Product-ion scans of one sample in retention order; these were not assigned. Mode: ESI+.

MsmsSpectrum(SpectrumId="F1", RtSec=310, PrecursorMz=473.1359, ms2=[(116.0715,5),(131.0575,4),(229.1497,3),(269.9089,3),(283.1551,3),(303.0735,3),(309.2091,4),(309.8985,4),(325.0907,6),(328.8750,4),(347.0966,5),(347.1837,3),(354.0852,3),(355.1490,4),(362.1175,5),(384.0603,4),(402.3042,4),(405.9789,3),(409.1636,100),(410.1709,21),(410.9839,3),(411.1781,6),(412.1783,4),(417.0790,3),(425.1321,4),(428.1929,3),(450.1500,4),(473.1343,88)])

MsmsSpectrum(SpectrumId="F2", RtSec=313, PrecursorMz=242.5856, ms2=[(96.9625,29),(110.9142,29),(145.9109,31),(147.1127,100),(159.0627,45),(160.0606,43),(162.0447,28),(176.8989,31),(183.0641,31),(186.0546,34),(193.9442,31),(202.0831,30),(202.9351,28),(203.9082,44),(207.1217,27),(209.0009,28),(212.9198,34),(212.9532,35),(214.9111,28),(219.0775,46),(221.8359,33),(221.9159,27),(223.0935,27),(226.2461,40),(230.9230,29),(236.9798,70),(240.9294,27)])

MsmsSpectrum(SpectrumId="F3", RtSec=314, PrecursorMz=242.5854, ms2=[(109.0992,21),(121.1095,21),(136.9265,33),(136.9470,23),(141.0507,25),(148.1154,26),(154.9410,21),(155.9677,25),(172.9477,22),(176.8924,25),(182.9955,23),(184.0653,22),(184.2380,23),(185.8967,45),(186.9559,23),(187.9183,25),(194.9042,21),(202.0096,31),(203.0825,23),(204.9234,23),(212.9200,22),(217.0666,38),(219.0815,22),(223.0908,44),(226.2412,22),(230.9213,27),(236.9760,100),(237.0969,25)])

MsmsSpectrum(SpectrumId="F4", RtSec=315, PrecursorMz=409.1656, ms2=[(165.0692,5),(256.8763,9),(280.2773,5),(286.1754,4),(290.8907,6),(292.8424,5),(292.8996,5),(293.8849,5),(298.0081,5),(300.8683,5),(310.9048,7),(314.8484,6),(321.2001,16),(322.2063,7),(323.2219,5),(332.8516,5),(334.8482,6),(335.8626,5),(339.2126,24),(340.2141,8),(342.3714,5),(357.2233,6),(370.8734,9),(382.8606,5),(386.8893,6),(389.1719,4),(392.8572,4),(409.1644,100)])

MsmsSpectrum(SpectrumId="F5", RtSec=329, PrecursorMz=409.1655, ms2=[(95.0603,3),(182.1006,3),(251.0678,2),(256.1676,3),(265.8721,2),(267.0507,3),(273.2491,2),(292.8985,4),(301.8973,2),(314.8432,3),(318.8774,3),(320.1574,3),(321.0869,2),(321.2019,10),(322.2114,3),(334.8505,4),(339.2118,14),(340.2171,4),(343.2074,2),(351.6790,2),(355.3289,3),(357.2216,3),(361.1416,2),(363.2046,3),(367.1424,3),(368.8890,4),(369.8839,3),(409.1650,100)])

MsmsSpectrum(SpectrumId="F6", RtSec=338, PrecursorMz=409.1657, ms2=[(51.9522,5),(152.0087,7),(175.9320,4),(218.9833,5),(223.9218,5),(239.9332,5),(242.9249,5),(242.9527,5),(255.0546,4),(255.9767,5),(262.1908,5),(290.0173,5),(298.0337,5),(309.1216,6),(314.8434,7),(316.8433,6),(321.1990,12),(322.2043,8),(324.3564,4),(332.8493,5),(334.8528,7),(339.2109,25),(340.2196,14),(350.8740,6),(357.2204,5),(365.3495,6),(370.8689,6),(409.1654,100)])

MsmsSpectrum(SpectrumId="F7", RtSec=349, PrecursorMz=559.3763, ms2=[(78.0998,6),(182.0308,7),(193.1362,7),(209.0930,8),(210.9407,7),(245.8602,7),(270.1766,21),(271.1903,6),(272.1938,100),(273.1969,38),(274.2052,7),(282.0549,6),(285.7818,8),(285.9264,7),(286.1764,8),(288.1883,76),(289.1935,33),(290.1960,18),(310.2628,7),(330.9270,7),(360.1821,11),(372.1290,7),(386.4769,12),(387.2281,7),(388.8855,8),(442.4741,7),(445.0791,7),(513.0741,7)])

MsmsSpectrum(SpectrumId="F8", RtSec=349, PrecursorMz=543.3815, ms2=[(150.9688,6),(204.2491,7),(256.9641,6),(270.1836,9),(272.1934,100),(272.2809,7),(273.1948,31),(288.1856,28),(320.9016,7),(325.0231,6),(326.0099,6),(331.3758,6),(332.8511,9),(335.8407,6),(386.4695,22),(393.8395,8),(395.4763,21),(404.6574,7),(412.8287,6),(419.0474,6),(419.8254,8),(424.4639,12),(428.8450,8),(439.8492,7),(447.8385,6),(451.4805,9),(451.5141,7),(457.8037,7)])

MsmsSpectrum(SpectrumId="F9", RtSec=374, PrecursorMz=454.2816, ms2=[(82.1050,5),(111.1133,5),(137.1286,6),(150.8828,5),(167.7943,6),(179.1387,6),(236.8774,6),(239.2291,6),(243.8527,6),(250.7559,6),(252.8928,6),(255.1499,6),(282.2690,19),(294.9566,7),(313.2651,100),(314.2685,26),(314.3825,7),(315.2912,6),(323.8766,6),(331.1551,6),(336.3111,6),(349.1567,7),(350.8588,8),(361.1151,5),(367.1663,9),(370.8736,7),(385.1853,10),(389.8589,6)])

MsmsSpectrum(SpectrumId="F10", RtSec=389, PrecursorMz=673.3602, ms2=[(137.1262,6),(161.1354,6),(171.1362,7),(211.1236,10),(315.0950,14),(317.1004,7),(339.2282,6),(354.1526,6),(359.1523,7),(381.2521,31),(382.2582,9),(391.4786,7),(401.8256,8),(446.3094,9),(449.3822,7),(473.0150,6),(473.9931,6),(475.7789,6),(503.2294,14),(504.2375,7),(527.3077,12),(530.6857,6),(591.7211,7),(604.2261,7),(607.0260,6),(610.2499,9),(636.1483,7),(673.3594,100)])

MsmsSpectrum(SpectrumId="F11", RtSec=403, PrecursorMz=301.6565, ms2=[(53.0359,36),(119.0823,34),(131.9448,37),(140.0343,39),(153.1241,37),(157.0128,35),(167.0376,37),(171.0382,37),(185.0051,47),(185.0801,41),(188.0631,38),(200.9565,35),(209.0764,59),(210.0799,36),(210.9522,36),(212.9184,34),(213.9056,34),(227.0898,100),(228.0948,56),(230.9248,78),(245.0978,59),(262.9128,76),(263.1116,68),(271.0702,36),(280.8970,35),(286.1720,37),(299.2111,53),(299.9478,35)])

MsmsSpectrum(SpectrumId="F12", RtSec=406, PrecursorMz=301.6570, ms2=[(72.9222,27),(102.1116,38),(111.0420,49),(142.9968,69),(153.1192,26),(167.0002,27),(193.0423,26),(193.1722,27),(194.9011,26),(203.0144,45),(205.1000,29),(209.0784,100),(216.0966,29),(219.0880,30),(220.9007,29),(221.1020,46),(224.8752,29),(227.0472,32),(227.0883,82),(231.0408,31),(244.7636,36),(245.0969,53),(249.0705,34),(258.0461,31),(263.1070,34),(273.9005,27),(276.0939,29),(293.1488,31)])

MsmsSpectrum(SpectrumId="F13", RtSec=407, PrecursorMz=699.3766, ms2=[(95.0836,9),(129.0523,10),(315.0954,11),(340.2034,11),(362.1401,9),(369.2912,9),(375.1086,9),(382.2420,9),(391.6518,17),(407.2628,10),(408.2805,10),(409.2780,17),(428.9753,11),(448.9396,10),(459.0047,10),(466.8190,9),(488.7914,11),(488.8353,14),(492.9205,11),(503.2307,9),(510.2800,10),(522.1835,10),(553.3333,12),(556.7588,11),(564.2509,10),(644.7307,9),(672.7198,10),(699.3823,100)])

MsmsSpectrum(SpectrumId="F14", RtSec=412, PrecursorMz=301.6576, ms2=[(81.1077,18),(97.8655,17),(125.0727,21),(129.0486,18),(135.1096,44),(153.0191,29),(166.9991,18),(169.0023,18),(184.1192,18),(185.0397,18),(185.0777,29),(186.0821,30),(197.0786,19),(199.0229,17),(203.0173,30),(203.0564,40),(203.0980,30),(209.0776,42),(213.0340,27),(221.1017,20),(227.0909,100),(228.0913,43),(239.9640,17),(245.0992,77),(263.1058,41),(269.0982,19),(284.8813,18),(286.1720,18)])

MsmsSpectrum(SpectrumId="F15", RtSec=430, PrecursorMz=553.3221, ms2=[(119.0128,7),(169.0514,6),(192.1010,7),(193.1141,7),(211.1240,32),(260.1561,7),(270.1671,6),(280.8669,6),(334.3079,6),(352.8848,6),(357.1817,26),(358.1844,14),(361.2209,6),(375.2280,6),(379.1528,8),(382.8528,7),(394.8230,8),(398.0824,8),(407.2675,54),(408.2678,12),(409.2832,6),(430.7568,8),(459.9810,6),(463.9655,6),(495.3080,6),(506.1323,6),(527.7937,7),(553.3211,100)])

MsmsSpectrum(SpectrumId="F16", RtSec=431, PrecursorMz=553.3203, ms2=[(169.0447,13),(187.0528,15),(211.1241,38),(212.1313,18),(230.1481,10),(243.1853,11),(282.1017,10),(288.1978,12),(293.1761,10),(296.1979,9),(336.0594,10),(350.1922,11),(351.8654,17),(357.1800,63),(358.1804,10),(365.4217,10),(368.7142,11),(383.1935,15),(388.8894,10),(390.8177,10),(396.3579,10),(407.2660,69),(409.2760,10),(410.8346,12),(424.1197,12),(447.0283,12),(484.9204,12),(553.3218,100)])

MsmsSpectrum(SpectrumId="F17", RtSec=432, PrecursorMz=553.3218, ms2=[(169.0463,8),(189.0012,6),(211.1243,38),(252.0710,6),(261.1708,6),(272.1970,9),(288.9344,6),(296.1671,6),(304.1444,6),(309.1933,9),(337.9765,7),(355.0290,7),(357.1820,33),(358.1850,13),(378.7811,6),(394.2896,6),(407.2668,64),(408.2661,14),(409.2808,7),(414.0056,6),(469.8148,6),(484.0098,6),(495.1487,6),(504.3127,6),(517.3424,6),(518.3317,6),(551.3357,11),(553.3210,100)])

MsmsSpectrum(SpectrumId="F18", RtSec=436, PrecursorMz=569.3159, ms2=[(136.0569,4),(190.9641,4),(201.0749,4),(211.0549,10),(211.1241,13),(213.1303,4),(229.0616,12),(230.0848,4),(245.0966,4),(290.8953,4),(310.7990,4),(329.1215,6),(335.6767,4),(346.1542,4),(381.2527,30),(382.2502,9),(384.3019,4),(389.8902,4),(390.7430,4),(398.9122,4),(399.1869,40),(400.1885,14),(432.7613,4),(492.7659,4),(497.4706,4),(504.7863,4),(509.3039,6),(569.3141,100)])

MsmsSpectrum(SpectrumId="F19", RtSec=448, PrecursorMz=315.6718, ms2=[(65.9257,67),(135.9919,72),(142.9991,63),(163.8117,59),(176.0612,57),(188.0628,61),(192.0183,67),(203.0768,61),(214.9053,57),(219.0481,74),(227.0927,57),(227.8846,61),(232.2046,61),(235.0777,60),(236.1066,64),(237.1102,63),(238.8898,63),(245.0655,61),(249.1270,63),(255.0895,62),(267.1027,59),(268.1179,63),(269.2263,88),(272.2865,66),(290.8851,62),(292.9037,67),(313.1935,100),(313.3817,61)])

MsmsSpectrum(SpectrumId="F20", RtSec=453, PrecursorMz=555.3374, ms2=[(169.0413,5),(187.0513,7),(211.1249,31),(239.1553,6),(260.1516,4),(267.0669,3),(286.1724,4),(289.8310,4),(301.2272,3),(308.8629,3),(329.1311,3),(357.1798,29),(358.1837,10),(360.3671,4),(365.8971,3),(373.4424,3),(385.2141,7),(386.2345,5),(409.2823,45),(410.2868,13),(416.8312,3),(463.0790,3),(492.8101,3),(493.2208,3),(535.3147,6),(540.4117,3),(553.3277,3),(555.3372,100)])

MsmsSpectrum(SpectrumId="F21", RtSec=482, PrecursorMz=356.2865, ms2=[(77.8873,6),(92.0858,6),(111.0441,6),(149.1239,6),(159.0473,7),(159.0569,5),(164.9772,4),(167.0685,6),(194.9094,5),(216.9102,4),(222.9001,5),(238.8191,4),(238.8437,5),(239.0098,4),(244.1198,4),(248.9340,5),(254.8513,5),(258.0877,5),(260.1581,6),(260.7788,5),(277.0797,5),(308.8769,5),(319.1048,4),(320.9444,4),(321.8644,5),(326.9156,4),(331.2129,5),(356.2846,100)])

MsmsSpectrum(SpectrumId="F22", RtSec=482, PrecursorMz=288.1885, ms2=[(130.0637,3),(132.0819,4),(142.0612,3),(146.0525,7),(147.0648,11),(172.0725,6),(174.0504,5),(175.0583,71),(176.0627,14),(176.0903,4),(177.0735,3),(184.1813,4),(186.0491,27),(187.0536,5),(188.0636,16),(189.0714,7),(198.9262,4),(200.0672,6),(201.0723,5),(202.0800,5),(212.9183,4),(214.1129,5),(234.9557,3),(237.0992,3),(246.9248,4),(261.7626,3),(286.1735,26),(288.1887,100)])

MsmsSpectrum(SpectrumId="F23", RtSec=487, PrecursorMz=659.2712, ms2=[(171.0486,11),(204.0530,7),(259.1432,8),(268.1048,6),(305.2346,6),(314.2661,8),(317.1889,6),(318.8632,10),(324.1845,9),(330.2326,7),(343.0231,8),(368.8250,6),(374.8505,7),(412.2307,7),(412.8004,8),(424.0623,8),(427.1029,6),(506.2397,6),(526.1591,6),(565.1725,6),(570.7138,6),(578.1937,10),(587.3022,7),(598.7381,8),(599.3271,6),(633.2819,8),(656.3532,7),(659.2719,100)])

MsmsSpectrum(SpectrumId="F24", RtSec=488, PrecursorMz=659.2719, ms2=[(122.9243,9),(203.1023,13),(266.0991,11),(320.1573,9),(327.2218,11),(337.1871,10),(345.0005,13),(389.2464,9),(389.2739,13),(406.9694,14),(410.2825,13),(413.1358,11),(439.7073,10),(458.7788,10),(478.7772,12),(485.8275,9),(494.4009,10),(495.3744,9),(511.8088,10),(520.1765,12),(526.3096,10),(543.7785,9),(553.7357,10),(595.7147,10),(600.1991,9),(641.7291,10),(642.7271,9),(659.2691,100)])

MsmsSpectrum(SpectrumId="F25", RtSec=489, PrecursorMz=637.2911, ms2=[(148.1151,12),(226.9439,11),(266.9109,13),(283.1133,12),(296.1054,11),(326.8940,11),(337.0212,12),(353.2622,18),(355.1602,10),(362.9165,10),(393.0814,26),(394.1055,16),(455.1434,11),(475.2324,14),(502.7862,15),(525.1711,13),(527.1633,12),(539.2795,11),(546.0629,13),(548.7735,14),(559.2269,11),(568.0607,11),(574.3070,11),(581.1484,13),(581.2277,100),(582.2267,17),(599.2493,11),(637.2864,46)])

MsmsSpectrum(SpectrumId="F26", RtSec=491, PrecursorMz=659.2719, ms2=[(48.9447,5),(156.1342,4),(296.1945,4),(309.1146,4),(327.2177,4),(343.0231,8),(346.1320,4),(346.2356,5),(361.6558,4),(379.2651,4),(390.3381,5),(399.8503,5),(463.2502,4),(466.7845,5),(478.7772,4),(491.7112,5),(497.9632,5),(510.7204,4),(510.8463,5),(513.7771,4),(517.1866,5),(593.1444,4),(594.7053,4),(603.0385,4),(641.3663,4),(645.4277,4),(657.4442,4),(659.2730,100)])

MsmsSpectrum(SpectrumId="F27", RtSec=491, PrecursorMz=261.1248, ms2=[(68.0583,6),(75.9648,6),(84.0539,6),(93.9446,9),(101.1231,5),(112.9872,6),(114.9492,5),(116.8894,6),(120.1025,6),(126.9505,6),(130.0601,6),(146.0566,17),(147.0638,9),(152.9469,5),(172.0777,6),(174.0562,6),(174.1425,6),(175.0583,100),(176.0322,7),(176.0639,13),(177.0709,5),(188.0681,10),(189.0422,5),(189.0753,6),(194.9025,5),(202.0746,8),(230.9243,5),(261.1210,10)])

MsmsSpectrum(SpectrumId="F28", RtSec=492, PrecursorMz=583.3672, ms2=[(66.8820,7),(174.1241,6),(177.9507,6),(239.1521,15),(240.1581,14),(269.0045,5),(270.0069,5),(271.1815,5),(286.1651,6),(344.7752,5),(354.3547,6),(357.1826,10),(358.8432,7),(385.2104,30),(386.2150,6),(387.0676,7),(389.0973,6),(399.8463,7),(407.8406,6),(413.2410,9),(428.1641,7),(431.7977,6),(436.2565,6),(437.3088,33),(438.3215,8),(487.3412,6),(500.1271,7),(583.3654,100)])

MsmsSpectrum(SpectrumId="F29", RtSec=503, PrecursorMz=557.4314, ms2=[(245.1523,13),(378.2797,100),(378.7801,51),(379.2815,16),(379.7828,6),(380.2814,5),(415.2629,3)])

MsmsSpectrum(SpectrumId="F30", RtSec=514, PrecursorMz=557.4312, ms2=[(108.0836,4),(125.1528,4),(245.1496,3),(281.1604,3),(288.9148,4),(341.2608,3),(378.1078,4),(378.2798,100),(378.7196,5),(378.7810,63),(379.2773,14),(379.7812,3),(380.2762,3),(381.2839,5),(387.2711,3),(392.8375,4),(399.2897,4),(399.7946,4),(409.1749,4),(415.2631,3),(424.9229,3),(438.1577,3),(470.0347,4),(478.3377,3),(517.3721,3),(518.6171,3),(539.3488,3),(554.3724,4)])

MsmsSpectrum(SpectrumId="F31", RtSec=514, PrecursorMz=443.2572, ms2=[(130.9960,15),(147.1115,8),(149.0097,8),(176.9994,8),(212.0833,10),(220.1770,10),(228.2210,8),(274.1111,11),(274.1441,9),(308.7231,8),(316.1129,10),(323.2173,96),(324.2225,14),(325.0087,8),(327.2645,10),(338.9279,8),(341.0146,9),(341.2279,100),(341.2939,14),(342.2286,35),(345.2193,11),(359.2366,76),(359.3596,9),(360.2392,35),(377.2188,8),(412.1863,9),(427.3125,9),(441.3417,14)])

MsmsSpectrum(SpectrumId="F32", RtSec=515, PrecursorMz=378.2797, ms2=[(59.0311,19),(111.0818,24),(112.0255,74),(130.9959,29),(148.0450,17),(196.0189,22),(199.1251,18),(214.8848,17),(217.1402,21),(223.0424,73),(226.1463,39),(244.8912,21),(245.1520,100),(250.2553,17),(254.1551,19),(273.8807,21),(285.2819,19),(289.1339,17),(321.1012,24),(323.2160,44),(326.9084,17),(328.2692,20),(332.8874,22),(341.2292,25),(341.2993,24),(342.2168,56),(359.2371,79),(378.2825,52)])

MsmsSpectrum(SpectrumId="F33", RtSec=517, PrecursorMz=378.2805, ms2=[(109.0930,34),(112.0251,43),(130.9970,70),(194.9760,32),(208.1361,37),(209.0872,36),(211.0302,39),(218.9245,34),(222.9037,32),(224.0574,44),(245.1504,42),(267.2620,35),(289.1102,32),(294.8643,38),(303.2917,32),(312.9135,42),(315.8478,33),(321.0905,35),(325.2131,36),(332.1946,36),(334.1551,45),(339.1982,33),(341.2259,83),(341.2927,100),(342.2346,34),(365.2202,32),(366.1597,42),(378.2818,41)])

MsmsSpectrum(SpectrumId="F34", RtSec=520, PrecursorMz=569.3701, ms2=[(95.0486,10),(163.0539,15),(179.0535,10),(183.1812,10),(226.7929,9),(226.9452,9),(277.1227,10),(277.1696,100),(278.1714,30),(279.1848,91),(280.1929,15),(292.8866,10),(308.1537,10),(313.1734,17),(315.1659,10),(323.2290,11),(327.1519,75),(328.1555,30),(329.1657,38),(385.9961,11),(386.2384,9),(430.8352,10),(454.8125,12),(527.1221,10),(527.2121,9),(533.0572,10),(566.1423,9),(567.3522,15)])

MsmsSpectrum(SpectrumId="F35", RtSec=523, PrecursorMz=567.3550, ms2=[(58.9440,11),(122.9132,11),(187.9608,10),(226.9474,13),(227.9549,11),(231.7895,11),(240.1335,11),(271.2875,11),(277.1683,100),(278.1735,22),(279.1849,89),(280.1872,11),(280.2306,14),(283.2521,10),(286.1685,11),(288.1944,12),(313.1916,12),(327.1509,94),(328.1507,22),(329.1630,46),(330.1633,11),(337.1104,12),(353.2585,11),(390.8609,16),(456.7786,11),(460.7834,11),(482.7722,10),(567.3575,20)])

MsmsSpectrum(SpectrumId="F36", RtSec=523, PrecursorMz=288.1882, ms2=[(69.9618,3),(116.9647,4),(132.1756,3),(146.0553,17),(147.0640,6),(148.0425,3),(158.0559,3),(161.0385,3),(165.0896,3),(175.0576,61),(176.0608,7),(183.9843,4),(185.1895,4),(186.0491,26),(187.0238,3),(187.0542,8),(188.0646,20),(189.0691,5),(200.0656,3),(200.0986,4),(201.0693,5),(215.0861,3),(232.8233,3),(243.1357,3),(284.9149,3),(285.8457,3),(286.1718,9),(288.1889,100)])

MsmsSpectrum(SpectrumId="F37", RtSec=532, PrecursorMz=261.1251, ms2=[(118.0622,8),(129.0478,6),(130.9935,6),(136.0986,5),(137.9403,6),(146.0561,8),(147.0610,14),(148.0692,8),(162.0495,6),(163.0565,7),(164.1250,7),(165.0845,10),(174.0482,7),(175.0576,100),(176.0606,34),(177.0709,9),(186.0594,6),(188.0665,12),(189.0176,7),(189.0719,13),(190.9586,6),(199.9117,6),(200.9254,6),(232.1622,7),(242.1566,7),(245.1091,6),(248.1359,6),(261.1224,20)])

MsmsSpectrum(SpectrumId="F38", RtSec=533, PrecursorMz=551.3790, ms2=[(114.1169,3),(122.8824,4),(133.0804,3),(165.8060,3),(167.0685,3),(199.1615,3),(213.1564,3),(228.9728,3),(239.1185,29),(240.1207,9),(265.1655,4),(282.8806,3),(288.1986,3),(290.1596,3),(295.1405,11),(296.1483,6),(313.2646,9),(314.2695,5),(335.2431,4),(367.8973,3),(377.8139,3),(392.8493,4),(410.8507,3),(511.3274,3),(531.3318,3),(547.8399,3),(549.3312,4),(551.3792,100)])

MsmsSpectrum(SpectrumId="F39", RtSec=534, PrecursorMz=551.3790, ms2=[(166.0853,2),(187.8544,2),(213.0693,2),(223.1591,2),(239.1193,24),(239.2270,2),(240.1205,3),(241.1189,3),(250.9922,2),(262.0266,2),(295.1436,5),(313.2666,6),(314.2682,3),(315.2668,2),(335.2432,3),(390.8491,2),(394.8229,2),(418.8641,2),(424.8286,2),(439.2487,2),(461.9497,2),(467.5713,2),(484.3511,2),(503.9152,2),(508.3139,2),(549.3245,3),(549.7410,2),(551.3784,100)])

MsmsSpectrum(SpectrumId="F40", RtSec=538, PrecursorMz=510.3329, ms2=[(54.9578,9),(121.1007,10),(134.0781,8),(135.1155,7),(136.1172,8),(144.0725,10),(185.1571,7),(199.1284,11),(217.1375,18),(218.1415,7),(219.7876,9),(298.1764,8),(305.2555,10),(315.2436,8),(327.1853,8),(336.7617,8),(337.2674,8),(348.1962,7),(354.2873,9),(435.2226,7),(444.2025,8),(445.1336,7),(507.3083,10),(507.3526,17),(507.8297,7),(508.3465,21),(508.5964,8),(510.3329,100)])

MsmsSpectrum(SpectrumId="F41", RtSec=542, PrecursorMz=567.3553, ms2=[(133.0483,11),(178.8327,12),(198.0739,10),(205.8641,12),(223.8490,12),(226.9448,58),(235.0533,16),(256.8972,13),(270.9229,10),(272.1977,10),(277.1705,100),(278.1748,23),(284.1499,21),(284.1801,10),(300.2166,10),(313.1683,17),(316.2191,12),(327.1505,48),(328.1597,14),(384.8285,11),(390.8480,17),(471.7698,10),(506.3874,11),(532.1207,11),(534.2932,12),(564.6241,11),(565.3557,16),(567.3613,19)])

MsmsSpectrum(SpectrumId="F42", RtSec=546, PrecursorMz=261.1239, ms2=[(60.0425,7),(91.0541,4),(101.9609,5),(106.0993,8),(112.9850,6),(129.0884,5),(130.0620,5),(131.0006,2),(133.0506,6),(142.0611,5),(146.0565,14),(147.0637,7),(159.0606,7),(160.1562,3),(166.2109,7),(174.8940,4),(175.0580,100),(176.0650,6),(176.1008,6),(186.0866,4),(186.9477,6),(188.0649,18),(189.0751,15),(194.9038,2),(226.1075,7),(246.1160,8)])

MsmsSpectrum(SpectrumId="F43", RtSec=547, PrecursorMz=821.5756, ms2=[(107.0851,11),(158.9553,17),(353.2548,14),(396.0887,13),(413.2450,13),(416.8637,10),(437.1751,11),(495.3877,10),(523.1339,12),(551.4959,14),(554.7471,11),(595.8554,13),(640.7450,11),(648.7368,12),(654.7490,12),(665.7271,10),(684.7522,10),(688.3691,12),(688.6913,11),(710.7004,14),(725.4860,11),(742.7148,14),(756.5338,11),(760.1788,13),(770.7171,12),(803.4210,10),(818.4871,11),(821.5744,100)])

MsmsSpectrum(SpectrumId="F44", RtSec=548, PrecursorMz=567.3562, ms2=[(129.8920,5),(144.9873,7),(153.0847,5),(158.9597,5),(207.8781,4),(226.9454,27),(227.8095,6),(227.9512,5),(258.2922,5),(277.1708,100),(277.2069,9),(278.1744,24),(279.1859,21),(280.1899,6),(286.1747,7),(288.1924,5),(313.1724,22),(314.1739,8),(327.1494,36),(328.1565,10),(329.1624,16),(330.1707,6),(385.1936,6),(386.1894,4),(390.8491,6),(553.3425,5),(565.4373,6),(567.3573,9)])

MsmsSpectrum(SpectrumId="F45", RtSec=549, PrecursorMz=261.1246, ms2=[(128.0577,11),(130.0416,10),(130.0606,22),(131.0643,12),(147.0612,28),(149.0073,10),(152.0676,11),(158.0588,9),(159.0356,9),(159.0631,9),(167.0299,12),(174.0506,13),(175.0576,100),(176.0615,29),(177.0709,10),(187.0519,19),(188.0667,39),(189.0713,21),(193.0450,12),(200.1030,10),(202.0793,14),(216.0966,9),(244.1105,9),(245.1153,10),(247.0092,10),(253.2915,11),(259.1272,10),(261.1228,20)])

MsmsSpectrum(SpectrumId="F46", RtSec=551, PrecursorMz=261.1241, ms2=[(77.0592,6),(98.0683,7),(104.0503,8),(109.9652,6),(119.0736,8),(143.0848,9),(146.0538,7),(147.0616,11),(147.9046,6),(159.0631,8),(162.0852,8),(163.0565,7),(172.0255,8),(172.0751,7),(173.9745,7),(175.0567,100),(176.0673,7),(177.0604,7),(188.0688,15),(189.0717,14),(190.0738,8),(194.9066,6),(203.0824,6),(208.9032,8),(244.1602,7),(246.1004,6),(247.1029,6),(248.1188,11)])

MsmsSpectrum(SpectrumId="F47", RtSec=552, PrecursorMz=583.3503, ms2=[(133.0827,6),(158.9629,5),(259.1496,5),(277.1525,4),(277.1790,4),(283.2822,5),(305.0227,4),(312.8698,8),(312.9171,4),(322.2856,4),(327.2213,4),(345.1261,4),(354.1713,4),(381.8338,4),(394.8269,4),(399.7628,5),(401.1931,4),(409.3161,4),(420.8408,5),(423.2025,4),(444.8776,4),(516.8836,4),(520.8208,4),(526.4054,4),(559.3336,4),(580.8127,4),(581.3557,5),(583.3497,100)])

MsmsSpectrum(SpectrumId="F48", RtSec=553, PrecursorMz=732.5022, ms2=[(184.0684,10),(226.9457,8),(247.8790,6),(251.2278,14),(260.1603,10),(279.2222,18),(280.2262,6),(282.2821,13),(282.8271,6),(286.1316,7),(311.8062,6),(313.2644,12),(391.2717,13),(392.2607,7),(393.2868,57),(394.2908,26),(461.8385,6),(494.3055,6),(557.8951,6),(571.2746,6),(575.4912,7),(591.4864,100),(592.4905,58),(593.4856,9),(593.5194,15),(622.7445,7),(657.5818,6),(728.9886,7)])

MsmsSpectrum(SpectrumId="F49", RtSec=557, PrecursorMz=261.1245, ms2=[(48.9851,15),(89.9415,13),(130.0620,11),(131.0711,13),(133.0506,13),(146.0560,11),(147.0635,42),(148.0692,10),(162.0497,9),(174.0480,11),(175.0572,100),(175.0861,9),(176.0628,11),(181.0927,9),(186.0540,10),(187.0538,11),(188.0666,19),(189.0668,9),(190.0828,10),(191.1346,9),(212.9154,12),(219.0805,9),(220.7647,11),(223.1294,12),(223.8936,10),(235.9354,10),(248.1234,10),(261.1245,39)])

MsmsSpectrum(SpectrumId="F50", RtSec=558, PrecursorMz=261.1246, ms2=[(61.9344,9),(78.0541,8),(104.0442,9),(126.0623,11),(132.0773,6),(146.0560,18),(147.0652,15),(155.0623,9),(157.1025,8),(163.1276,8),(175.0578,100),(176.0648,9),(177.0611,9),(183.0600,7),(186.0475,9),(187.0538,6),(188.0678,25),(189.0680,16),(192.1561,7),(200.1002,12),(202.0831,9),(206.9385,7),(214.1536,8),(230.0878,7),(244.1012,8),(245.1309,7),(248.1171,7),(261.1228,12)])

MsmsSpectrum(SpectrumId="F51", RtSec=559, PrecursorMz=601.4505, ms2=[(155.0995,4),(236.1554,5),(244.8445,4),(258.0525,5),(260.9165,4),(279.0598,5),(279.1894,4),(293.1182,6),(327.2160,5),(327.8765,5),(328.2332,7),(335.1448,4),(350.2033,5),(391.2739,4),(392.8256,4),(397.9633,4),(400.8373,5),(414.3698,4),(416.7987,5),(424.8778,5),(436.2066,4),(462.8094,4),(480.3540,4),(536.3799,5),(554.3724,4),(590.4734,5),(598.8841,6),(601.4522,100)])

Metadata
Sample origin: Pseudomonas aeruginosa
Acquired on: maXis
Study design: Crude extracts of Pseudomonas aeruginosa clinical isolates were profiled by LC-MS, with PAO1 reference strain runs and blanks included.
This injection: strain: clinical isolate; extract: crude extract; method: maXis
Dataset: Pseudomonas aeruginosa clinic isolates crude extraction Dataset
